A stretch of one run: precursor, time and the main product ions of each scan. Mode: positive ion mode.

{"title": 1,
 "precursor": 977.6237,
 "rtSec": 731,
 "mass_to_charge": [537.2236, 538.2196, 555.2369, 556.2392, 581.2074, 582.2131, 587.2601, 593.2104, 594.2165, 613.2512, 614.2473, 631.2509, 632.2460, 636.2247, 871.5075, 872.5187, 909.5454, 910.5495, 911.5653, 931.5319, 932.5311, 933.5360],
 "rel_int": [32.3, 9.8, 9.1, 8.9, 13.7, 11.0, 9.0, 35.4, 23.1, 16.2, 16.7, 53.3, 12.7, 12.3, 28.2, 19.7, 100.0, 37.7, 10.8, 89.7, 57.4, 16.9]}

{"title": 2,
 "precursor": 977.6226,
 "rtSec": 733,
 "mass_to_charge": [226.9520, 537.2279, 555.2337, 581.2114, 587.2610, 593.2132, 594.2148, 613.2430, 623.2272, 624.2181, 631.2540, 632.2547, 635.2165, 636.2254, 871.5090, 872.5067, 909.5466, 910.5526, 911.5531, 931.5319, 932.5358, 933.5306],
 "rel_int": [13.1, 16.6, 23.2, 12.4, 18.5, 52.9, 15.9, 14.9, 13.4, 16.5, 56.2, 14.5, 15.8, 10.9, 30.2, 21.7, 79.2, 63.1, 19.5, 100.0, 61.3, 14.9]}

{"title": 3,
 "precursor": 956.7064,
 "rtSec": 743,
 "mass_to_charge": [227.0265, 266.0450, 385.2973, 409.2486, 431.0493, 495.7428, 588.4592, 618.5140, 619.5206, 620.5172, 629.4448, 631.4456, 647.4255, 675.5026, 678.5517, 680.5681, 709.5515, 887.9489, 897.9059, 898.9242, 953.8856, 954.8928],
 "rel_int": [52.8, 24.6, 18.4, 17.6, 24.6, 23.8, 18.8, 100.0, 90.3, 27.0, 29.7, 18.4, 18.0, 33.6, 98.9, 26.6, 22.3, 18.8, 65.3, 30.5, 42.6, 50.4]}

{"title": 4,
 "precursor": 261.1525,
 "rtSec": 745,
 "mass_to_charge": [120.0320, 189.0497, 214.1938, 219.1628],
 "rel_int": [56.5, 74.2, 100.0, 67.8]}

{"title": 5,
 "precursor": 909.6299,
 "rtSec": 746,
 "mass_to_charge": [227.0270, 363.0479, 511.4200, 513.4055, 514.3996, 537.4050, 538.4097, 539.4142, 555.4199, 556.4258, 569.4388, 572.4328, 581.4092, 582.4147, 587.4587, 588.4662, 613.4448, 614.4482, 631.4647, 632.4665, 633.4700, 771.1149],
 "rel_int": [23.3, 7.8, 10.8, 5.8, 6.3, 69.2, 24.4, 7.4, 47.4, 12.3, 5.4, 7.1, 33.2, 12.5, 29.6, 10.9, 37.0, 19.9, 100.0, 38.5, 10.4, 5.2]}

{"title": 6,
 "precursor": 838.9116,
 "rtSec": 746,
 "mass_to_charge": [147.0224, 159.0174, 227.0260, 285.3025, 295.0402, 363.0486, 378.7000, 431.0556, 456.9953, 473.9148, 491.4010, 499.0648, 567.0776, 567.1839, 581.4219, 583.4384, 635.0904, 703.1030, 705.0792, 756.7846, 771.1127, 836.8868],
 "rel_int": [5.1, 26.6, 100.0, 5.4, 5.4, 10.9, 7.2, 28.7, 6.1, 5.7, 5.4, 10.6, 17.3, 7.2, 5.6, 6.0, 24.4, 27.1, 5.0, 5.5, 8.3, 5.1]}

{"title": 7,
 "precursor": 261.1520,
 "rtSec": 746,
 "mass_to_charge": [147.9917, 159.0181, 202.7799, 259.1090, 259.1672, 259.2264, 259.2489],
 "rel_int": [82.1, 56.7, 80.6, 100.0, 68.6, 65.7, 71.6]}

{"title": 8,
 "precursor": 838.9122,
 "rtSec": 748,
 "mass_to_charge": [151.9060, 159.0168, 227.0269, 228.0441, 261.2011, 285.1748, 295.0410, 363.0487, 367.3979, 431.0583, 432.0548, 494.7445, 499.0686, 557.7478, 561.4156, 564.4539, 567.0796, 635.0931, 636.0928, 703.1015, 771.1076, 836.9175],
 "rel_int": [6.2, 22.4, 100.0, 6.6, 6.2, 6.8, 10.0, 19.0, 6.2, 11.3, 5.9, 7.2, 13.6, 6.2, 8.3, 6.6, 50.7, 14.5, 8.6, 18.6, 10.8, 7.5]}

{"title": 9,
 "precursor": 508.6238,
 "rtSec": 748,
 "mass_to_charge": [153.1400, 155.1119, 184.9521, 208.0229, 227.0243, 243.0255, 304.9978, 314.1044, 371.2831, 372.2975, 373.2698, 441.1461, 451.1815, 506.5071, 506.6784, 506.7238],
 "rel_int": [28.8, 29.6, 35.2, 31.2, 46.4, 46.4, 47.2, 44.0, 100.0, 37.6, 33.6, 28.0, 28.8, 39.2, 31.2, 28.0]}

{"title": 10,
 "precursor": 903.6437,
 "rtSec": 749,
 "mass_to_charge": [159.0163, 227.0262, 431.0549, 537.4031, 538.4369, 539.4471, 555.4227, 566.4285, 567.0682, 581.4086, 581.4652, 582.4748, 587.4565, 607.4542, 608.4634, 613.4535, 625.4748, 626.4789, 631.4606, 635.0957, 703.0936, 771.1068],
 "rel_int": [36.7, 98.3, 25.0, 100.0, 34.1, 15.8, 42.8, 20.0, 17.2, 31.7, 17.2, 16.7, 31.0, 16.0, 20.4, 18.9, 23.7, 22.4, 89.1, 16.1, 21.0, 24.9]}

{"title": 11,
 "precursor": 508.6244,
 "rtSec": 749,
 "mass_to_charge": [179.0544, 227.0322, 241.1827, 254.1560, 303.9992, 352.6619, 371.2853, 437.3790, 439.2949, 441.4470, 443.2932, 455.5550, 464.6801, 472.2480, 485.3440, 492.7069, 505.4425, 505.5004, 506.7278],
 "rel_int": [51.2, 61.2, 60.0, 60.0, 55.0, 48.7, 47.5, 45.0, 97.5, 48.7, 45.0, 43.8, 41.2, 43.8, 48.7, 42.5, 55.0, 42.5, 100.0]}

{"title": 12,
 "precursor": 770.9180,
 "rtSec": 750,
 "mass_to_charge": [159.0164, 177.0544, 195.0699, 227.0262, 272.3118, 295.0405, 363.0478, 364.0518, 431.0573, 432.0553, 433.0604, 470.1005, 499.0645, 500.0753, 501.0883, 567.0814, 635.0936, 637.0903, 703.0956, 704.7003, 767.7399, 768.7562],
 "rel_int": [43.9, 10.4, 14.5, 100.0, 7.5, 9.7, 39.0, 9.1, 78.9, 25.1, 8.3, 8.1, 60.7, 8.3, 7.8, 42.3, 25.5, 8.1, 11.3, 8.5, 7.3, 7.4]}

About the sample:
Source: Cyanobacteria
Instrument: maXis
Preparation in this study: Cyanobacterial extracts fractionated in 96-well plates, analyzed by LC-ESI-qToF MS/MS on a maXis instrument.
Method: LC-ESI-qToF MS/MS, maXis
Project: Cyanobacteria
